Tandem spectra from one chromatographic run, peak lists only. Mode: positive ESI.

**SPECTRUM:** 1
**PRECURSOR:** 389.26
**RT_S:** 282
389.25	100.0
149.03	35.3
135.73	19.3
340.07	19.3
143.10	18.9
104.38	17.8
73.60	17.5
123.13	17.5
180.82	17.5
318.91	17.5
378.49	16.4
77.79	16.0
268.86	16.0
336.92	16.0
352.93	16.0
232.09	14.6
223.85	14.2
241.99	13.5
300.91	13.1
286.93	12.4
353.87	11.6
354.92	11.3
373.19	10.5
387.20	10.5
314.03	9.8
90.78	8.7
328.27	8.4
328.89	7.3
389.56	7.3
242.06	6.9
364.84	6.2
254.65	5.8
369.04	5.5
297.60	4.7
389.52	3.3
END

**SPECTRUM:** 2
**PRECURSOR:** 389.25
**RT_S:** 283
389.25	100.0
335.39	35.2
350.85	31.8
301.85	29.1
170.93	28.5
188.97	27.9
380.90	27.9
203.05	27.4
268.90	26.8
111.08	26.2
173.07	26.2
256.91	25.1
290.89	25.1
295.83	25.1
298.36	25.1
282.88	24.6
289.97	24.6
202.89	24.0
274.92	23.5
301.06	23.5
346.89	23.5
364.33	23.5
389.18	23.5
149.03	22.9
235.14	22.4
235.37	22.4
334.85	22.4
49.02	21.8
348.90	21.8
389.14	21.8
202.01	21.2
297.96	21.2
304.13	20.7
125.01	20.1
387.23	20.1
174.91	19.6
END

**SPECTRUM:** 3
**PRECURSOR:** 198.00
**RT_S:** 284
156.96	100.0
174.97	93.5
158.96	55.4
138.95	51.8
120.95	47.5
158.99	43.2
181.47	42.5
140.96	41.0
97.10	39.6
59.22	35.3
87.60	34.5
85.55	33.8
167.98	33.8
122.94	31.7
194.99	31.7
69.75	29.5
72.00	29.5
139.95	28.8
153.91	28.8
111.95	28.1
152.95	27.3
159.97	27.3
169.07	25.9
192.97	25.9
194.90	25.9
106.99	25.2
157.96	25.2
76.41	23.7
123.73	23.7
160.91	23.7
190.91	23.7
176.98	23.0
126.92	22.3
188.97	21.6
176.90	19.4
175.97	18.7
END

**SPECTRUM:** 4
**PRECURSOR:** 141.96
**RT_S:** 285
134.95	100.0
100.93	88.4
68.65	74.4
END

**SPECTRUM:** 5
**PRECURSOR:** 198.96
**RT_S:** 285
174.97	100.0
156.96	78.8
138.96	76.8
175.97	47.5
152.00	32.3
69.88	29.8
176.98	27.8
93.02	26.3
152.95	25.8
122.95	24.7
114.95	24.2
130.03	24.2
134.94	24.2
194.98	24.2
120.96	23.7
140.96	23.7
107.02	23.2
170.08	23.2
79.45	22.7
157.97	22.7
117.58	22.2
121.94	22.2
192.98	22.2
179.99	21.7
170.96	21.2
139.95	20.7
160.42	20.7
68.23	19.7
155.04	19.7
185.09	19.7
117.26	19.2
186.94	17.2
158.97	16.7
188.96	16.7
198.90	16.7
56.42	16.2
END

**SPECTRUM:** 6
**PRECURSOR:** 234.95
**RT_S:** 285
168.92	100.0
234.95	84.9
180.92	76.4
198.92	71.7
152.95	54.7
134.90	52.8
112.92	50.9
167.91	50.0
211.94	48.1
222.97	47.2
202.96	45.3
232.94	45.3
120.95	43.4
186.93	41.5
176.45	38.7
200.89	38.7
200.92	38.7
206.88	38.7
107.47	36.8
213.91	36.8
174.99	35.8
204.95	35.8
192.04	34.0
184.62	33.0
231.06	33.0
182.91	32.1
200.95	32.1
161.91	31.1
216.93	31.1
150.93	28.3
200.05	28.3
157.05	26.4
97.99	25.5
156.97	24.5
175.44	23.6
166.95	22.6
END

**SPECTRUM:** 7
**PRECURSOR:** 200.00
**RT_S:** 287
140.96	100.0
176.98	68.8
158.97	65.3
174.97	55.7
138.96	44.3
180.06	38.3
167.45	37.7
113.97	34.1
139.96	32.9
152.96	32.9
120.96	30.5
131.98	30.5
138.96	30.5
97.99	29.9
124.06	29.9
160.97	28.7
154.47	27.5
168.96	27.5
175.96	27.5
48.30	27.0
156.97	27.0
157.00	27.0
177.98	27.0
133.99	25.1
104.47	24.5
170.02	24.0
100.42	21.0
120.97	19.8
52.94	19.2
195.00	19.2
55.74	18.0
194.97	17.4
122.95	16.8
58.93	15.6
168.92	15.0
160.27	13.8
END

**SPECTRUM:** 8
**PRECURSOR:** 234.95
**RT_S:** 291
186.93	100.0
234.95	71.2
156.98	52.8
216.95	48.8
130.03	44.8
210.93	42.4
88.97	41.6
150.92	41.6
105.09	40.8
188.92	39.2
97.96	37.6
157.01	35.2
148.92	34.4
168.93	33.6
198.93	33.6
218.93	33.6
103.29	29.6
160.91	29.6
198.91	29.6
187.94	28.0
194.97	28.0
200.55	28.0
137.05	26.4
168.05	24.0
185.92	24.0
181.91	20.8
162.24	14.4
210.19	8.0
END

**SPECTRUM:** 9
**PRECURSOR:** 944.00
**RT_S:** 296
943.99	100.0
612.21	64.5
826.61	57.0
564.68	46.2
132.99	44.1
498.51	43.0
257.10	39.8
324.17	39.8
944.07	38.7
135.00	35.5
156.49	30.1
755.76	25.8
943.87	25.8
773.63	24.7
738.22	23.7
477.81	22.6
207.35	18.3
134.63	15.1
718.32	8.6
58.10	5.4
END

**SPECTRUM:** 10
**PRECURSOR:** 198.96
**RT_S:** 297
156.96	100.0
176.98	88.2
122.95	66.0
138.95	65.3
174.98	65.3
158.97	63.9
120.96	61.1
140.96	41.7
115.98	38.9
46.22	38.2
157.96	37.5
128.95	36.1
175.98	34.7
123.96	33.3
96.94	32.6
135.95	32.6
162.95	32.6
104.80	31.2
184.09	31.2
76.79	30.6
124.05	29.9
178.49	29.2
191.95	27.8
165.01	27.1
173.92	27.1
53.86	26.4
106.99	26.4
192.94	26.4
178.92	25.7
56.39	25.0
116.93	24.3
154.95	24.3
68.97	23.6
159.03	22.9
61.97	20.1
141.47	18.1
END

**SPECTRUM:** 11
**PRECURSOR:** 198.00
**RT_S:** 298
174.98	100.0
156.97	68.5
116.97	53.0
138.96	53.0
140.96	27.0
176.98	26.5
115.94	26.0
81.75	24.0
117.93	24.0
120.95	23.5
152.95	23.5
168.96	23.5
127.04	23.0
158.96	23.0
120.48	22.5
52.68	22.0
134.94	22.0
165.26	22.0
171.39	21.0
53.61	20.0
194.99	20.0
97.99	19.5
157.95	19.0
48.81	18.5
157.13	18.0
69.05	17.5
109.43	17.5
178.74	17.5
170.95	16.0
116.93	15.5
188.98	15.0
141.95	14.5
99.66	13.0
115.06	9.5
171.10	7.5
139.51	5.5
END

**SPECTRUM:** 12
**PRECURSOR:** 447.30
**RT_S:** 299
447.29	100.0
176.93	17.9
338.89	16.0
51.94	15.7
330.97	15.7
381.41	15.4
379.33	15.1
412.83	14.9
256.02	14.6
348.82	14.6
351.84	14.6
303.87	14.3
145.06	13.2
353.88	13.2
363.79	13.0
312.87	12.7
410.84	12.7
179.10	12.4
266.90	11.8
340.42	11.8
348.96	11.8
420.18	11.6
117.14	11.3
151.15	11.3
286.86	11.3
135.07	11.0
267.15	11.0
343.10	11.0
326.45	10.7
345.03	10.7
351.37	10.7
386.90	10.7
378.84	10.5
207.11	9.9
386.84	9.9
419.81	9.6
END

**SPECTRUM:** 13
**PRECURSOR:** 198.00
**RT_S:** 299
156.96	100.0
176.98	92.0
156.98	81.4
174.98	80.1
138.95	74.9
158.97	70.8
138.96	51.0
122.95	43.0
116.93	34.4
154.28	34.4
118.97	33.8
128.25	33.8
128.78	33.8
180.78	31.8
168.92	31.1
171.19	29.8
194.99	29.8
164.75	29.2
169.07	29.2
120.96	28.5
134.95	28.5
140.95	28.5
133.97	27.1
138.32	26.5
150.58	25.8
51.55	25.2
117.94	24.5
160.91	22.5
159.04	19.2
192.98	18.5
175.02	17.9
194.78	17.9
122.39	11.9
142.05	9.9
141.49	6.6
END

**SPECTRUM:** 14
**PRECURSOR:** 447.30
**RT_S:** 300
447.29	100.0
280.89	26.3
379.90	24.3
312.91	23.5
298.03	20.6
335.36	19.8
447.35	19.3
180.04	18.9
313.18	18.5
230.06	16.9
377.91	16.9
174.06	16.5
372.83	16.5
370.38	16.1
113.16	15.6
396.86	15.2
386.86	14.0
419.19	11.9
137.11	11.5
381.89	10.7
279.16	10.3
328.26	8.6
145.99	7.8
172.37	7.8
355.82	7.8
344.23	7.4
341.40	7.0
343.23	7.0
447.67	7.0
447.58	6.6
447.16	5.8
343.85	5.3
345.18	4.9
379.15	3.7
257.03	2.1
END

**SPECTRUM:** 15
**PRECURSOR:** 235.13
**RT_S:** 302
234.95	100.0
173.93	38.0
168.93	36.7
198.93	36.7
161.49	33.5
104.62	31.6
212.96	31.0
185.90	29.1
129.02	28.5
173.10	27.2
174.98	26.0
119.17	25.3
130.94	25.3
76.75	24.7
196.93	22.8
200.92	22.8
216.94	21.5
225.00	20.9
182.98	20.3
104.29	19.0
156.97	19.0
64.94	15.2
176.69	14.6
213.04	13.9
182.90	12.7
211.00	12.7
213.07	7.6
END

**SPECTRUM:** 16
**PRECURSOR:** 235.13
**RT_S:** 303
216.94	100.0
72.60	35.3
129.14	31.3
182.91	30.0
234.95	30.0
132.97	29.3
135.08	29.3
150.92	29.3
181.91	29.3
126.00	28.7
186.87	28.0
208.93	28.0
176.93	27.3
220.09	26.0
168.92	24.0
178.92	24.0
140.97	23.3
124.99	21.3
230.92	20.7
198.93	19.3
78.02	18.0
210.90	17.3
232.85	17.3
154.89	16.0
95.12	13.3
97.97	9.3
112.49	3.3
END

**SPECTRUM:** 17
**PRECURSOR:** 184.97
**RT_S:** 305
97.97	100.0
134.98	55.6
142.99	49.5
183.05	49.5
101.96	48.5
116.97	48.5
117.98	46.5
104.96	41.4
113.97	41.4
126.97	41.4
90.90	40.4
115.66	40.4
124.98	40.4
133.99	38.4
55.54	37.4
98.96	35.4
138.96	32.3
120.95	31.3
87.55	17.2
END

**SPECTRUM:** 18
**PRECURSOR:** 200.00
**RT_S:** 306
174.98	100.0
158.97	52.1
132.87	46.6
120.95	45.4
156.96	44.2
146.96	38.6
153.06	37.4
135.44	34.4
149.99	32.5
57.97	31.9
122.98	31.9
167.37	31.9
176.98	30.7
143.90	28.8
152.94	28.2
77.44	27.6
122.94	27.0
138.96	27.0
140.89	27.0
141.95	27.0
52.44	25.8
133.22	25.8
64.66	25.1
168.97	25.1
163.01	23.9
110.98	22.7
184.97	22.7
192.99	22.1
158.00	20.3
178.97	20.3
92.35	19.6
102.94	19.0
140.95	17.8
125.11	16.6
180.65	12.3
150.04	11.7
END

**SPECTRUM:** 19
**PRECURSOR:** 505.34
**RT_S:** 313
505.34	100.0
327.18	46.0
420.83	45.2
156.09	42.1
408.79	37.3
417.76	35.7
300.89	34.9
277.89	34.1
271.12	31.7
223.89	30.2
498.78	29.4
505.19	29.4
382.87	25.4
426.82	25.4
494.06	24.6
358.92	23.8
486.21	23.0
349.16	22.2
505.40	15.9
393.54	14.3
430.88	6.3
END

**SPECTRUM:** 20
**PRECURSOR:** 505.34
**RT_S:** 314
505.33	100.0
505.38	36.3
476.82	24.3
302.87	20.6
119.09	18.7
143.09	18.7
454.18	18.3
352.84	18.0
370.23	18.0
447.30	18.0
245.86	17.2
263.13	16.9
201.11	16.5
322.85	15.4
430.29	15.4
222.09	15.0
397.06	15.0
505.21	14.2
312.84	13.1
337.37	13.1
436.30	13.1
451.30	12.7
235.12	12.0
340.90	12.0
394.81	11.6
460.70	11.6
445.81	11.2
432.37	10.9
470.87	10.1
277.11	9.7
505.24	9.7
488.24	9.4
490.12	9.4
500.63	7.9
361.83	7.1
306.85	6.0
END

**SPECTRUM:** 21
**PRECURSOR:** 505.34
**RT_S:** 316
505.33	100.0
400.84	16.3
177.09	13.7
322.46	13.5
429.30	13.5
442.82	12.6
174.90	11.8
408.81	11.6
224.88	10.9
389.56	10.7
392.79	10.4
133.07	10.2
299.08	9.7
332.89	9.7
311.03	9.5
298.85	9.2
280.70	9.0
487.32	9.0
64.97	8.8
183.79	8.8
185.13	8.8
308.91	8.8
313.20	8.5
370.87	8.5
185.89	8.3
411.83	8.3
380.80	8.1
194.92	7.8
277.14	7.6
482.07	7.6
358.85	7.3
464.84	7.3
426.09	6.9
411.94	6.4
231.99	5.9
378.86	5.7
END

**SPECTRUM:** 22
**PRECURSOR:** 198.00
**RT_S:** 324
174.97	100.0
156.96	65.8
140.96	57.1
138.97	49.7
176.97	42.2
107.09	35.4
180.92	35.4
124.12	34.2
157.96	33.5
194.99	31.7
129.98	29.8
158.53	29.8
145.02	29.2
175.98	29.2
67.26	28.0
121.96	27.3
59.22	26.7
121.03	26.7
120.95	26.1
158.97	24.8
86.02	24.2
55.25	23.6
176.34	23.6
192.98	22.4
168.92	21.7
121.94	19.9
138.95	19.9
107.00	19.3
198.00	19.3
167.26	14.9
175.32	14.9
181.59	13.7
176.14	7.5
END

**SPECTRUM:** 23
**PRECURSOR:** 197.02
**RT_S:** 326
156.96	100.0
174.97	97.1
158.97	82.5
138.96	73.8
120.95	72.8
176.98	61.2
146.07	50.5
134.93	49.5
156.98	48.5
108.96	43.7
176.89	42.7
96.97	41.7
57.50	39.8
175.97	39.8
140.96	37.9
194.99	37.9
120.94	36.9
139.95	34.0
145.02	34.0
122.95	27.2
174.78	27.2
157.98	24.3
102.34	4.9
END

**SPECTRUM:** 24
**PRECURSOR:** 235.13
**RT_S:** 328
234.94	100.0
186.93	58.7
180.91	57.6
199.94	51.1
216.92	50.0
168.92	46.7
170.95	45.7
152.95	41.3
104.96	38.0
196.96	37.0
198.93	37.0
216.96	37.0
73.57	35.9
196.94	35.9
68.07	34.8
132.91	28.3
58.83	21.7
202.55	18.5
169.07	14.1
202.58	14.1
195.01	5.4
END

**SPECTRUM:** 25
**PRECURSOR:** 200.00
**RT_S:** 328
156.96	100.0
174.97	94.3
140.96	62.2
158.97	49.1
111.54	33.9
141.96	32.2
112.07	31.1
134.95	29.9
113.96	29.4
152.95	29.4
157.11	29.4
136.91	28.8
178.98	28.2
154.96	27.7
164.97	27.1
47.83	26.0
176.98	26.0
120.96	25.4
122.04	24.9
131.97	23.7
138.95	23.7
116.68	23.2
115.09	21.5
153.03	21.5
116.93	20.3
122.95	20.3
130.96	20.3
194.99	18.6
61.17	18.1
145.07	18.1
60.58	17.5
98.51	16.4
120.34	16.4
144.74	15.8
90.95	14.7
149.98	14.7
END

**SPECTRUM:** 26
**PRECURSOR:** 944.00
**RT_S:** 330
943.99	100.0
944.06	60.4
785.63	50.0
789.62	50.0
543.74	44.8
758.56	40.6
133.99	38.5
810.78	38.5
632.28	36.5
714.67	36.5
804.08	36.5
802.98	35.4
462.85	31.2
776.14	31.2
888.86	30.2
464.15	26.0
717.61	26.0
809.60	26.0
514.23	22.9
745.56	21.9
862.54	17.7
754.61	13.5
409.07	5.2
END

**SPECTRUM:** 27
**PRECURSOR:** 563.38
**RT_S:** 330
563.38	100.0
465.30	19.5
421.81	18.9
543.82	16.4
350.84	15.3
423.14	14.2
360.36	13.7
417.16	12.1
500.82	11.5
402.86	11.2
561.43	10.7
182.83	9.9
449.76	9.3
377.14	9.0
387.25	9.0
516.82	9.0
437.15	8.8
332.86	8.2
310.86	7.9
543.32	7.9
258.74	7.7
197.14	7.4
497.56	6.6
344.97	6.3
560.43	5.8
162.15	5.5
547.62	5.5
320.05	3.8
376.36	3.6
563.69	3.0
END

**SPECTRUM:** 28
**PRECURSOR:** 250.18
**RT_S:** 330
234.95	100.0
200.94	64.5
241.42	62.2
168.92	50.0
156.95	48.9
174.98	48.9
199.42	48.9
112.22	46.7
206.91	46.7
155.94	42.2
112.91	40.0
216.94	40.0
203.51	38.9
216.96	38.9
93.40	36.7
208.12	36.7
163.02	33.3
163.93	32.2
200.96	30.0
215.92	27.8
188.97	26.7
191.93	24.4
45.96	21.1
91.21	21.1
213.38	20.0
186.96	12.2
END

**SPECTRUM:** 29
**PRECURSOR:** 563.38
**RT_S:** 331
563.38	100.0
487.39	44.9
553.40	42.3
563.45	40.4
399.39	39.1
101.53	32.7
249.26	31.4
210.06	30.8
501.77	30.8
360.19	30.1
406.35	30.1
67.91	27.6
262.18	27.6
300.19	27.6
363.98	26.9
238.19	26.3
449.80	26.3
461.19	25.0
428.82	22.4
481.21	22.4
228.04	20.5
444.77	20.5
385.60	19.9
443.17	19.9
497.85	19.9
428.37	19.2
555.28	19.2
428.77	18.6
470.98	18.6
469.22	17.9
548.30	17.3
389.25	16.7
400.09	16.0
294.18	14.7
402.84	14.7
409.25	14.1
END

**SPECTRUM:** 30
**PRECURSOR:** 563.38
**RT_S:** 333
563.37	100.0
189.08	59.7
344.21	43.8
461.29	37.5
350.87	36.8
263.13	35.4
217.12	34.0
299.14	33.3
503.28	32.6
296.96	31.9
396.39	29.2
358.94	28.5
413.27	28.5
338.91	27.8
399.61	27.8
435.02	27.8
548.79	27.8
130.02	27.1
201.04	27.1
196.94	26.4
437.10	25.7
291.16	25.0
277.87	24.3
563.05	24.3
237.10	23.6
252.02	22.2
492.96	21.5
550.29	21.5
335.60	20.8
401.99	20.8
435.75	20.1
418.87	19.4
200.81	18.8
354.24	18.8
362.86	18.8
379.22	18.1
END

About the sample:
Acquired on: maXis
Run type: blank
Study: ICBG Stuffs Upload
Accession: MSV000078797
